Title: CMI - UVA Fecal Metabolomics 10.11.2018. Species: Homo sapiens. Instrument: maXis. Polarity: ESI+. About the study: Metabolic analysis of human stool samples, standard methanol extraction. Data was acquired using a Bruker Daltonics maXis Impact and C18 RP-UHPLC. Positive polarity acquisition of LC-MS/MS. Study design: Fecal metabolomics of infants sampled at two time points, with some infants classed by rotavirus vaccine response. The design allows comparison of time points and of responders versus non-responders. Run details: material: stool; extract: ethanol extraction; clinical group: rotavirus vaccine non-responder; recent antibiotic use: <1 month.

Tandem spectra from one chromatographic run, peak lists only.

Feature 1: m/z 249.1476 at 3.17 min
249.1481 / 100, 117.0696 / 5, 84.8917 / 4, 231.0202 / 4, 135.0839 / 3, 128.0321 / 3, 99.0833 / 3, 152.0216 / 3, 167.0862 / 3, 122.0894 / 3

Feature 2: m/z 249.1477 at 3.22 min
249.1479 / 100, 105.0335 / 5, 145.1061 / 5, 111.0831 / 4, 247.0901 / 4, 168.9748 / 3, 217.0847 / 3, 165.0642 / 3, 142.0626 / 3, 151.0006 / 3

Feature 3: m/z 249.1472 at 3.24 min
249.1482 / 100, 164.0607 / 11, 231.1329 / 10, 130.1221 / 8, 223.9833 / 8, 107.0846 / 8, 239.1227 / 8, 105.0331 / 7, 235.1414 / 7, 127.0078 / 7

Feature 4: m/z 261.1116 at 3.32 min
261.1137 / 100, 183.1456 / 12, 199.1111 / 12, 246.0879 / 11, 139.0746 / 11, 132.0807 / 10, 179.0081 / 10, 251.0697 / 10, 187.0870 / 9, 249.1334 / 9

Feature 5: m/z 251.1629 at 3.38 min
251.1641 / 100, 233.1575 / 5, 234.1507 / 3, 107.0853 / 3, 121.1039 / 3, 181.0843 / 2, 95.0869 / 2, 244.1247 / 2, 234.1030 / 2, 94.0801 / 2

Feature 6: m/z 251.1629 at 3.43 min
251.1663 / 100, 182.0522 / 87, 165.0255 / 35, 211.1191 / 26, 155.0173 / 26, 153.0226 / 23, 153.0813 / 20, 179.0969 / 19, 151.0518 / 18, 240.0944 / 17

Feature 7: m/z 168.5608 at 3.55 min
105.0337 / 100, 112.9901 / 17, 166.0543 / 12, 77.0374 / 11, 96.9960 / 10, 115.0068 / 10, 131.0005 / 9, 111.0468 / 8, 133.0176 / 8, 95.0486 / 6

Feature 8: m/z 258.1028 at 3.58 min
164.0816 / 100, 105.0339 / 97, 163.0753 / 57, 197.0108 / 53, 160.9931 / 52, 206.0913 / 44, 106.0378 / 29, 209.0561 / 25, 117.0902 / 23, 215.0227 / 19

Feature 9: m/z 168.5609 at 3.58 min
105.0331 / 100, 128.9859 / 17, 106.0326 / 12, 166.0547 / 12, 145.0239 / 12, 139.0059 / 11, 157.0539 / 11, 109.0627 / 10, 98.9758 / 10, 125.0704 / 10

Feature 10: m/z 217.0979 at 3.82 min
217.1005 / 100, 165.0076 / 13, 177.0929 / 10, 197.0461 / 10, 168.0841 / 9, 159.0588 / 9, 105.0471 / 9, 122.0752 / 9, 185.0840 / 9, 196.0502 / 8

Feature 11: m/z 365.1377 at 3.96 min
365.1375 / 100, 363.1887 / 12, 363.2148 / 12, 127.0784 / 11, 123.0438 / 10, 103.0538 / 10, 327.2324 / 8, 224.1355 / 8, 115.0507 / 7, 324.1508 / 7

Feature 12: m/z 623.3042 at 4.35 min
623.3077 / 100, 245.9360 / 14, 209.0805 / 14, 171.1047 / 13, 222.0497 / 12, 172.1143 / 10, 621.3575 / 9, 435.2010 / 9, 125.0939 / 8, 620.4463 / 8

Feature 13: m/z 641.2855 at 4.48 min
641.2842 / 100, 245.0700 / 34, 263.0807 / 30, 227.0587 / 26, 227.1285 / 25, 171.1010 / 16, 301.0964 / 16, 453.1747 / 12, 209.0521 / 10, 125.0970 / 8

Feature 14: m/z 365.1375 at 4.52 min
365.1369 / 100, 363.2126 / 8, 134.9850 / 6, 275.1996 / 5, 193.0845 / 5, 180.9876 / 5, 300.0320 / 5, 228.1345 / 5, 113.0921 / 5, 347.2181 / 5

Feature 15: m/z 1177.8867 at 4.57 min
357.2801 / 100, 358.2842 / 21, 375.2906 / 20, 785.5931 / 16, 786.5969 / 8, 376.2916 / 6, 161.1326 / 5, 175.1491 / 5, 215.1803 / 4, 749.5725 / 4

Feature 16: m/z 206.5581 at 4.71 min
105.0338 / 100, 160.9935 / 22, 197.0124 / 19, 179.0049 / 19, 106.0390 / 14, 77.0375 / 10, 150.1228 / 5, 147.9857 / 5, 82.0662 / 4, 171.8829 / 4

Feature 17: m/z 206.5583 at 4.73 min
105.0336 / 100, 106.0388 / 28, 179.0029 / 17, 160.9919 / 9, 195.0527 / 7, 197.0120 / 7, 182.9724 / 6, 115.0560 / 6, 79.0613 / 6, 95.0507 / 5

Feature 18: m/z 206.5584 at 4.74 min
105.0337 / 100, 179.0027 / 14, 197.0123 / 12, 160.9909 / 9, 106.0382 / 8, 161.9947 / 5, 77.0379 / 5, 195.0455 / 5, 126.9822 / 4, 117.0001 / 4

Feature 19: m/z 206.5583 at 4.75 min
105.0345 / 100, 77.0379 / 31, 197.0100 / 30, 179.0041 / 30, 117.0021 / 11, 106.0375 / 11, 196.1207 / 10, 186.0419 / 9, 81.0341 / 9, 84.9586 / 8

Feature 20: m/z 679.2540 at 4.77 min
365.1395 / 100, 337.1060 / 88, 366.1412 / 24, 149.0598 / 18, 619.2328 / 15, 338.1036 / 11, 160.9914 / 9, 676.5018 / 6, 677.1761 / 6, 187.0079 / 6

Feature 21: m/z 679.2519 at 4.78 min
365.1383 / 100, 337.1091 / 44, 366.1393 / 20, 160.9901 / 12, 338.1064 / 11, 619.2222 / 10, 197.0134 / 9, 149.0575 / 6, 184.0747 / 6, 677.3819 / 6

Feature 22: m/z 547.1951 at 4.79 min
337.1068 / 100, 338.1107 / 40, 233.0818 / 25, 545.3183 / 22, 431.2793 / 17, 145.1007 / 13, 545.3748 / 13, 338.0725 / 10, 463.3583 / 10, 307.1507 / 10

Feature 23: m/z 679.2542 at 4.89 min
365.1387 / 100, 337.1074 / 88, 366.1410 / 23, 677.3793 / 17, 149.0603 / 10, 365.1972 / 10, 338.1083 / 9, 160.9897 / 8, 125.0924 / 8, 367.1503 / 8

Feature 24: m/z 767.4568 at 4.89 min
767.4498 / 100, 579.3457 / 15, 765.4199 / 13, 353.2238 / 11, 189.1120 / 10, 227.1264 / 9, 492.5028 / 8, 561.3314 / 8, 144.0806 / 8, 199.1496 / 7

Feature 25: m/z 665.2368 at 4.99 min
351.1217 / 100, 337.1090 / 57, 352.1247 / 17, 133.0874 / 6, 338.1017 / 5, 351.0619 / 5, 163.1131 / 4, 353.1448 / 4, 663.3745 / 4, 503.3214 / 4

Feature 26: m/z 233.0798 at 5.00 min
233.0817 / 100, 119.0497 / 19, 102.9477 / 14, 196.1306 / 14, 105.0330 / 13, 113.0617 / 12, 218.0723 / 12, 101.0222 / 11, 180.0052 / 10, 95.0852 / 10

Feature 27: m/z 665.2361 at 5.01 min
351.1213 / 100, 337.1058 / 62, 352.1219 / 22, 338.1088 / 14, 339.1168 / 5, 337.1673 / 3

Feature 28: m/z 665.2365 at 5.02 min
351.1217 / 100, 337.1056 / 89, 352.1240 / 19, 338.1109 / 16, 102.0696 / 5, 177.1138 / 4, 133.0885 / 4, 337.2414 / 3, 277.2270 / 3, 351.0464 / 3

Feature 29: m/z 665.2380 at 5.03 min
351.1236 / 100, 337.1079 / 76, 352.1272 / 22, 338.1072 / 14, 89.0601 / 11, 133.0879 / 7, 177.1150 / 6, 102.0689 / 4, 350.8331 / 4, 661.6215 / 4

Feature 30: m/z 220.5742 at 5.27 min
105.0352 / 100, 215.0233 / 27, 77.0415 / 18, 197.0137 / 14, 160.9920 / 12, 179.0048 / 12, 155.9348 / 9, 78.0418 / 7, 140.9604 / 7, 210.1042 / 7

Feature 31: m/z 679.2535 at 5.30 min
337.1058 / 100, 365.1367 / 62, 338.1102 / 18, 366.1410 / 9

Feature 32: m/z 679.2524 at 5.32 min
337.1051 / 100, 365.1376 / 60, 338.1098 / 23, 366.1374 / 19, 89.0593 / 8, 677.4038 / 7, 676.9064 / 7, 676.3842 / 6, 149.0639 / 6, 676.4786 / 5

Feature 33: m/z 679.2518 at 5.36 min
365.1375 / 100, 337.1066 / 67, 366.1402 / 21, 338.1107 / 15, 676.3954 / 6, 337.2074 / 4

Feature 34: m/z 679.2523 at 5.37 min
365.1380 / 100, 337.1061 / 69, 366.1391 / 16, 338.1097 / 13, 337.2088 / 12, 319.1934 / 5, 676.4128 / 4, 367.1411 / 4, 184.0707 / 3

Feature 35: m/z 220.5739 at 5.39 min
105.0340 / 100, 215.0224 / 23, 197.0114 / 20, 179.0016 / 17, 160.9909 / 13, 117.0023 / 12, 81.0334 / 9, 150.9835 / 6, 77.0389 / 6, 216.0269 / 6

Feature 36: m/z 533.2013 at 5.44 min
362.1288 / 100, 105.0333 / 44, 163.0760 / 34, 301.1098 / 24, 503.1397 / 17, 363.1323 / 10, 179.0027 / 8, 160.9913 / 8, 197.0131 / 8, 215.0232 / 7

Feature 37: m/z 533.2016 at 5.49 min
362.1293 / 100, 105.0337 / 27, 163.0759 / 22, 301.1103 / 21, 503.1434 / 12, 363.1328 / 9, 160.9928 / 8, 197.0126 / 8, 179.0033 / 7, 215.0237 / 6

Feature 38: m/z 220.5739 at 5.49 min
105.0336 / 100, 215.0242 / 39, 163.0782 / 31, 179.0039 / 23, 77.0389 / 20, 197.0140 / 18, 106.0384 / 16, 160.9897 / 9, 173.0445 / 6, 157.9884 / 6

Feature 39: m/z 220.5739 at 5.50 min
105.0343 / 100, 215.0235 / 38, 163.0757 / 28, 77.0382 / 27, 197.0180 / 24, 160.9915 / 22, 179.0002 / 14, 116.9987 / 10, 81.0686 / 10, 95.0502 / 10

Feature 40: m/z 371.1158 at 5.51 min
105.0335 / 100, 163.0763 / 72, 77.0375 / 14, 341.0241 / 8, 164.0779 / 8, 295.0463 / 7, 311.0623 / 6, 157.0853 / 5, 313.1143 / 5, 305.2549 / 5

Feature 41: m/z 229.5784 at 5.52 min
105.0345 / 100, 179.0034 / 48, 197.0141 / 40, 117.0016 / 20, 160.9915 / 20, 215.0302 / 19, 184.0046 / 11, 112.9925 / 11, 78.0429 / 10, 147.9873 / 10

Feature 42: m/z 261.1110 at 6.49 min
261.1132 / 100, 159.0051 / 14, 172.0913 / 12, 148.0545 / 10, 215.8891 / 10, 184.0689 / 9, 229.0815 / 9, 105.0725 / 9, 194.9846 / 8, 136.9515 / 8

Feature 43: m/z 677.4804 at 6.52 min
677.4831 / 100, 365.1353 / 29, 337.1091 / 14, 366.1425 / 5, 289.1857 / 4, 167.0191 / 3, 365.2027 / 3, 674.4062 / 3, 282.1064 / 3, 399.1936 / 3

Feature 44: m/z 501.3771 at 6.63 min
501.3776 / 100, 142.0856 / 18, 154.0872 / 11, 482.3990 / 10, 499.3745 / 7, 82.0665 / 5, 165.0748 / 5, 452.3812 / 4, 498.4651 / 4, 136.0775 / 3

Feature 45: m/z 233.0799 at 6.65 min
233.0816 / 100, 134.9768 / 16, 209.9651 / 16, 202.1379 / 16, 199.0388 / 14, 137.0986 / 13, 139.9931 / 13, 119.9126 / 12, 99.0791 / 12, 193.0199 / 11

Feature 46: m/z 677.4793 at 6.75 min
677.4861 / 100, 365.1384 / 51, 337.1053 / 11, 632.0390 / 5, 97.1025 / 5, 111.1192 / 4, 241.1227 / 4, 380.1966 / 4, 393.2112 / 4, 397.3798 / 4

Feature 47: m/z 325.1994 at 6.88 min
325.2032 / 100, 85.1000 / 29, 261.8966 / 23, 162.0067 / 20, 93.0695 / 15, 121.0992 / 15, 241.0423 / 15, 95.0805 / 14, 95.0125 / 14, 307.2767 / 14

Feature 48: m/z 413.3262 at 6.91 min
413.3269 / 100, 97.1012 / 12, 411.3632 / 11, 337.1925 / 8, 393.3481 / 8, 135.1179 / 7, 81.0679 / 7, 273.2653 / 6, 395.3297 / 5, 123.1177 / 5

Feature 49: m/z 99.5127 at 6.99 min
97.0095 / 100, 88.0041 / 65, 98.0072 / 33, 89.0023 / 22, 78.9978 / 14, 79.9974 / 13, 80.9986 / 8, 77.9990 / 7, 84.9935 / 6, 84.9465 / 5

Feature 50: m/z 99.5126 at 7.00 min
97.0088 / 100, 98.0084 / 32, 88.0026 / 26, 78.9976 / 16, 89.9504 / 12, 83.9978 / 9, 94.9433 / 9

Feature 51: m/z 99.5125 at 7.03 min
97.0100 / 100, 88.0039 / 53, 98.0033 / 15, 89.0035 / 10, 78.9998 / 9, 83.9961 / 8

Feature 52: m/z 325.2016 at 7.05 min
325.2002 / 100, 323.1561 / 12, 267.0298 / 11, 205.8801 / 10, 226.8999 / 10, 94.0727 / 9, 235.2217 / 9, 77.0061 / 8, 177.1643 / 8, 273.8500 / 8

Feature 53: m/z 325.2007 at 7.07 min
325.2011 / 100, 298.8958 / 11, 195.0430 / 10, 204.8673 / 10, 137.1349 / 9, 215.8915 / 9, 174.9958 / 9, 83.0862 / 8, 86.0591 / 8, 135.9274 / 8

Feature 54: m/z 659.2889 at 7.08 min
659.2850 / 100, 657.4587 / 18, 337.1021 / 8, 378.7317 / 7, 137.0577 / 7, 302.2123 / 6, 121.0643 / 6, 194.9389 / 6, 206.1415 / 6, 135.1207 / 5

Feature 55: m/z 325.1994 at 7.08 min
325.1974 / 100, 81.0711 / 27, 261.8949 / 13, 77.0062 / 11, 144.9955 / 10, 280.9252 / 10, 139.9847 / 9, 179.0651 / 8, 258.1032 / 8, 253.1651 / 8

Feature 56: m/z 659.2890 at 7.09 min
659.2885 / 100, 657.4539 / 20, 332.2155 / 6, 435.2611 / 5, 83.0629 / 5, 656.4187 / 5, 253.1015 / 4, 357.9415 / 4, 379.2449 / 4, 278.0945 / 4

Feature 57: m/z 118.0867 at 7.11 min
118.0867 / 100, 76.9324 / 26

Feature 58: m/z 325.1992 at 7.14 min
325.2012 / 100, 115.9617 / 44, 261.8954 / 20, 279.9058 / 18, 116.9672 / 13, 323.1483 / 13, 269.1237 / 12, 192.8803 / 11, 279.8632 / 11, 142.9513 / 11

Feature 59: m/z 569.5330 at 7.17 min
569.5356 / 100, 99.0628 / 6, 95.0860 / 6, 282.2757 / 5, 117.0720 / 5, 131.0878 / 5, 551.5268 / 4, 567.3391 / 4, 85.1011 / 4, 77.0050 / 4

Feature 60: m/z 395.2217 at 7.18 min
367.2017 / 100, 174.9924 / 64, 331.1834 / 55, 349.1879 / 46, 313.1658 / 36, 116.9726 / 26, 195.0713 / 20, 184.9854 / 20, 118.9660 / 19, 369.2028 / 18

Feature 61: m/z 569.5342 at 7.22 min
569.5357 / 100, 566.3278 / 6, 117.0716 / 6, 99.0608 / 5, 337.1571 / 5, 567.3870 / 5, 343.2206 / 4, 145.1024 / 4, 567.5862 / 4, 227.0224 / 4

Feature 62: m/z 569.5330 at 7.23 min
569.5330 / 100, 121.1001 / 8, 126.0542 / 7, 157.1247 / 7, 337.1082 / 7, 135.0483 / 7, 195.1632 / 7, 95.0868 / 7, 99.0622 / 6, 567.2752 / 6

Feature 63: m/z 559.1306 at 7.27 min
559.1315 / 100, 357.0718 / 15, 227.0292 / 9, 226.0443 / 8, 140.1164 / 6, 174.1161 / 6, 300.0591 / 6, 91.0564 / 6, 269.9954 / 6, 371.0899 / 6

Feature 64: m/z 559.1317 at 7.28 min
559.1378 / 100, 411.3696 / 6, 95.0839 / 6, 349.7269 / 6, 356.0988 / 6, 556.3200 / 6, 121.1054 / 5, 348.2553 / 5, 393.1146 / 5, 481.9827 / 5

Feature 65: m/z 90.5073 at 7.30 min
88.0037 / 100, 78.9990 / 54, 75.0001 / 26

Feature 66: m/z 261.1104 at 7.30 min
261.1124 / 100, 237.9065 / 11, 107.0514 / 10, 175.0774 / 10, 137.9679 / 7, 81.0693 / 7, 117.9579 / 7, 227.1311 / 7, 233.8967 / 7, 256.8884 / 7

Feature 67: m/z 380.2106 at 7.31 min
185.0117 / 100, 189.0076 / 85, 339.1895 / 83, 357.1924 / 76, 140.9836 / 69, 341.1848 / 54, 170.9960 / 52, 199.0268 / 46, 142.9984 / 42, 227.0582 / 37

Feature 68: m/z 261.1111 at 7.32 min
150.9794 / 100, 163.1131 / 67, 188.0707 / 67, 93.0696 / 62, 154.0974 / 60, 119.9789 / 58, 238.8820 / 56, 237.8790 / 37, 155.8955 / 29

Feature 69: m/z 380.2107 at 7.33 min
357.1919 / 100, 185.0121 / 79, 339.1873 / 59, 189.0059 / 59, 203.0223 / 48, 337.1699 / 46, 174.9901 / 43, 143.0018 / 37, 217.0385 / 35, 128.9833 / 29

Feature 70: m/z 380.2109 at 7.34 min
357.1956 / 100, 185.0119 / 66, 339.1918 / 59, 189.0067 / 49, 130.9994 / 37, 203.0297 / 34, 174.9895 / 28, 181.0531 / 28, 122.9713 / 27, 184.9854 / 26

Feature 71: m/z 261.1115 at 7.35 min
261.1097 / 100, 115.9693 / 25, 243.8871 / 17, 166.0619 / 16, 92.0543 / 15, 117.9641 / 15, 235.8838 / 14, 194.8696 / 11, 221.9015 / 11, 80.9631 / 8

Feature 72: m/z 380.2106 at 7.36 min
339.1787 / 100, 357.1977 / 77, 337.1703 / 55, 189.0080 / 48, 203.0226 / 46, 185.0079 / 39, 131.0027 / 38, 199.0075 / 37, 170.9949 / 31, 174.9902 / 26

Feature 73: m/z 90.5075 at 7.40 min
88.0046 / 100, 88.5033 / 20, 78.9980 / 19

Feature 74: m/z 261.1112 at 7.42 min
261.1096 / 100, 154.9746 / 6, 192.8714 / 6, 210.8839 / 6, 189.0701 / 6, 223.8681 / 5, 255.8546 / 5, 146.0623 / 5, 233.9030 / 5, 218.8712 / 5

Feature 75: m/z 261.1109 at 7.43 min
261.1113 / 100, 85.1032 / 11, 217.1592 / 11, 233.9147 / 10, 165.1144 / 9, 202.8561 / 8, 162.9870 / 7, 251.9091 / 7, 142.9752 / 7, 144.0074 / 6

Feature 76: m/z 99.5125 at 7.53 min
97.0105 / 100, 88.0048 / 60, 98.0066 / 39, 89.0017 / 36, 78.9997 / 8, 83.0928 / 5, 83.9978 / 4, 91.0096 / 4, 84.9928 / 3

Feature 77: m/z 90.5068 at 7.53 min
88.0083 / 100, 89.0010 / 65, 80.9960 / 56, 87.5255 / 45

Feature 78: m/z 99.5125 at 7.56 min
97.0103 / 100, 88.0047 / 37, 98.0073 / 10, 78.9988 / 8, 93.9971 / 3

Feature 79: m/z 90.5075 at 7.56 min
88.0038 / 100, 76.5139 / 15, 90.5043 / 12

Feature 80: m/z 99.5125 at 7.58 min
97.0103 / 100, 88.0041 / 80, 98.0086 / 37, 78.9985 / 18, 89.0025 / 16, 79.9977 / 8, 76.9335 / 5, 86.9421 / 3

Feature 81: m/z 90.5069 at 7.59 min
88.0043 / 100, 88.5020 / 41, 84.0045 / 24, 78.9978 / 18

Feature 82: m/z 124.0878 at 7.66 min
124.0898 / 100, 116.9706 / 37, 84.9445 / 13, 93.0707 / 12, 119.9605 / 6

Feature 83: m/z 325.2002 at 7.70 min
325.1989 / 100, 261.9017 / 30, 279.9059 / 22, 133.0990 / 20, 203.8916 / 20, 215.8919 / 17, 115.9650 / 16, 124.0918 / 14, 263.9149 / 14, 238.8817 / 13

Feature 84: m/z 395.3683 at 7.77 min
395.3686 / 100, 95.0865 / 45, 81.0693 / 39, 159.1132 / 36, 109.1016 / 31, 105.0721 / 27, 83.0840 / 23, 86.0941 / 23, 77.0073 / 22, 135.1197 / 19

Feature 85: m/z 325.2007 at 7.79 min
325.2033 / 100, 261.8987 / 51, 245.8833 / 31, 238.8867 / 25, 263.8890 / 25, 220.8702 / 22, 174.8641 / 20, 267.1570 / 14, 97.1087 / 13, 243.8811 / 13

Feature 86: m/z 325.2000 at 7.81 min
261.8969 / 100, 325.2010 / 75, 243.8858 / 34, 115.9620 / 29, 263.8947 / 22, 249.2613 / 17, 262.8942 / 17, 245.8826 / 15, 217.8864 / 15, 116.9682 / 14

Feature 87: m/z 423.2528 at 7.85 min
395.2330 / 100, 377.2206 / 96, 359.2146 / 83, 189.0082 / 41, 177.0063 / 37, 174.9909 / 35, 107.0867 / 30, 143.0010 / 30, 173.0117 / 28, 360.2170 / 26

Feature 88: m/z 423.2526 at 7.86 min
395.2342 / 100, 377.2237 / 92, 359.2080 / 88, 174.9883 / 47, 341.1926 / 34, 189.0081 / 32, 180.9886 / 29, 173.0107 / 27, 155.0089 / 25, 191.0254 / 24

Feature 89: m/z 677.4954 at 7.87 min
108.0859 / 100, 365.1378 / 89, 337.1070 / 39, 137.1064 / 37, 175.1362 / 31, 117.0899 / 28, 366.1401 / 27, 233.1755 / 24, 115.0756 / 21, 338.1089 / 21

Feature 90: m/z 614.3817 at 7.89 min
355.0759 / 100, 264.2683 / 64, 285.0127 / 56, 371.1038 / 56, 356.0699 / 55, 225.0472 / 49, 138.0519 / 47, 223.0644 / 38, 520.5152 / 36, 373.0952 / 29

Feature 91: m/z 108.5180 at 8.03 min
98.0138 / 100, 88.0038 / 91, 100.0134 / 55, 97.0096 / 33, 106.9467 / 28, 84.0012 / 15

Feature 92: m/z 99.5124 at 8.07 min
97.0092 / 100, 88.0039 / 44, 89.0025 / 14, 78.9980 / 11, 79.9975 / 7, 98.0097 / 5, 87.0066 / 3, 93.0041 / 3

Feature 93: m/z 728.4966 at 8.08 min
728.4948 / 100, 175.1365 / 18, 87.0447 / 15, 117.0890 / 15, 244.1690 / 15, 166.1314 / 15, 186.1255 / 14, 108.0858 / 13, 724.9609 / 12, 157.1208 / 12

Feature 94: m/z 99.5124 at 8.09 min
97.0106 / 100, 88.0059 / 33, 78.9995 / 9, 89.0033 / 4, 98.0046 / 4, 83.9972 / 4, 79.9975 / 4, 97.0830 / 3

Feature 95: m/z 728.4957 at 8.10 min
728.4952 / 100, 117.0910 / 25, 175.1348 / 20, 166.1300 / 12, 157.1228 / 11, 186.1217 / 9, 137.1100 / 9, 621.4331 / 8, 87.0429 / 7, 215.1518 / 7

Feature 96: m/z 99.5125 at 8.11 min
88.0035 / 100, 97.0092 / 92, 98.0068 / 41, 90.0024 / 26, 78.9983 / 16, 84.9465 / 11

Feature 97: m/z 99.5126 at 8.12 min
97.0098 / 100, 88.0048 / 65, 98.0040 / 24, 89.0008 / 14, 84.0014 / 7, 83.9372 / 7

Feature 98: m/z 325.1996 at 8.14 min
325.2021 / 100, 261.8966 / 51, 279.9128 / 31, 116.9691 / 30, 97.0999 / 27, 215.8902 / 25, 277.9106 / 23, 281.8972 / 20, 251.9177 / 18, 194.8695 / 18

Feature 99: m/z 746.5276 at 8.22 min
744.8423 / 100, 117.0939 / 89, 505.3407 / 68, 175.1335 / 48, 157.1067 / 39, 186.1232 / 35, 115.0771 / 33, 389.2526 / 31, 584.4907 / 26, 81.0311 / 23

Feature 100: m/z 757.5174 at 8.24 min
757.5178 / 100, 184.0726 / 12, 186.1275 / 6, 99.0805 / 5, 563.3914 / 5, 755.5881 / 4, 545.8941 / 4, 133.0634 / 3, 215.1469 / 3, 195.1572 / 3

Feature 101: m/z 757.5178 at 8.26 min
757.5196 / 100, 186.1258 / 5, 184.0771 / 5, 467.8063 / 4, 389.2613 / 4, 755.5845 / 3, 755.4374 / 3, 175.1416 / 2, 199.1481 / 2, 213.0621 / 2

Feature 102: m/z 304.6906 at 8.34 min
139.9880 / 100, 145.0872 / 23, 285.1870 / 20, 173.9772 / 18, 280.1779 / 17, 141.9811 / 16, 191.1019 / 16, 271.1678 / 16, 303.1457 / 14, 173.0859 / 13

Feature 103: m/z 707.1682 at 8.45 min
707.1719 / 100, 365.1309 / 54, 705.5704 / 27, 431.0864 / 22, 373.0964 / 21, 372.1023 / 19, 225.0470 / 18, 301.0627 / 16, 360.0257 / 13, 447.1189 / 13

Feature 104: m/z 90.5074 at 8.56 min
88.0050 / 100, 89.0021 / 19, 88.5040 / 15, 75.5616 / 4

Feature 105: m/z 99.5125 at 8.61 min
97.0092 / 100, 98.0067 / 46, 88.0041 / 29, 89.0014 / 18, 97.1327 / 10, 83.9355 / 9, 92.9358 / 5

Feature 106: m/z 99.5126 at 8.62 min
97.0100 / 100, 98.0078 / 29, 88.0049 / 28, 78.9991 / 15, 89.0053 / 8, 80.9952 / 4, 93.0019 / 3

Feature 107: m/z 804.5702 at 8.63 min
117.0908 / 100, 186.1262 / 71, 99.0802 / 60, 81.0301 / 38, 679.4526 / 34, 157.1038 / 33, 505.3348 / 32, 389.2482 / 31, 215.1482 / 29, 108.0846 / 28

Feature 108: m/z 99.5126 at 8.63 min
97.0099 / 100, 88.0037 / 46, 98.0076 / 27, 79.0000 / 15, 93.0023 / 7, 89.0033 / 5, 88.0611 / 5, 83.9957 / 4, 96.9891 / 4

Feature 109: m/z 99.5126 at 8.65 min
97.0101 / 100, 88.0047 / 96, 78.9993 / 46, 89.0020 / 34, 98.0087 / 28, 83.9979 / 15, 93.0044 / 14, 94.9442 / 8, 80.9565 / 7, 96.9879 / 6

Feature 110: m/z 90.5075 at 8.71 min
88.0044 / 100, 89.0026 / 58, 83.9972 / 24, 79.0024 / 22

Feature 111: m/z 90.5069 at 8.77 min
78.9984 / 100, 87.7574 / 65

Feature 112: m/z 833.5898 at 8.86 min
563.3784 / 100, 447.2939 / 96, 679.4611 / 93, 621.4194 / 88, 186.1245 / 83, 117.0905 / 82, 737.5109 / 71, 505.3362 / 67, 175.1335 / 64, 157.1062 / 63

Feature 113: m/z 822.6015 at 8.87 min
108.0867 / 100, 175.1343 / 98, 117.0906 / 83, 87.0430 / 67, 115.0757 / 59, 166.1301 / 54, 137.1070 / 53, 99.0806 / 45, 233.1792 / 38, 101.0969 / 30

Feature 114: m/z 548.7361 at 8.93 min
117.0930 / 100, 108.0852 / 80, 99.0794 / 38, 87.0443 / 33, 175.1353 / 30, 157.1245 / 17, 133.9760 / 15, 166.1257 / 14, 183.0869 / 10, 265.2758 / 9

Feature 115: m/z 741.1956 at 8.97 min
299.0631 / 100, 117.0914 / 52, 359.0296 / 34, 167.0567 / 28, 429.0874 / 28, 149.0451 / 25, 300.0641 / 23, 239.0966 / 22, 225.0427 / 21, 562.5200 / 20

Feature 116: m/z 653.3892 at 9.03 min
653.3882 / 100, 337.1072 / 77, 338.1075 / 12, 99.0820 / 6, 177.1160 / 6, 339.0955 / 6, 389.2685 / 5, 651.7267 / 5, 411.3686 / 5, 605.4077 / 5

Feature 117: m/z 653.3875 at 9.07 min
653.3923 / 100, 337.1071 / 85, 338.1073 / 11, 139.0388 / 7, 163.1120 / 5, 199.0971 / 5, 305.2175 / 5, 651.3492 / 4, 195.1451 / 4, 137.1116 / 4

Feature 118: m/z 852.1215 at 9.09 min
175.1328 / 100, 117.0917 / 100, 808.0014 / 85, 108.0861 / 74, 137.1068 / 72, 233.1762 / 67, 157.1228 / 51, 87.0438 / 51, 115.0760 / 49, 99.0808 / 37
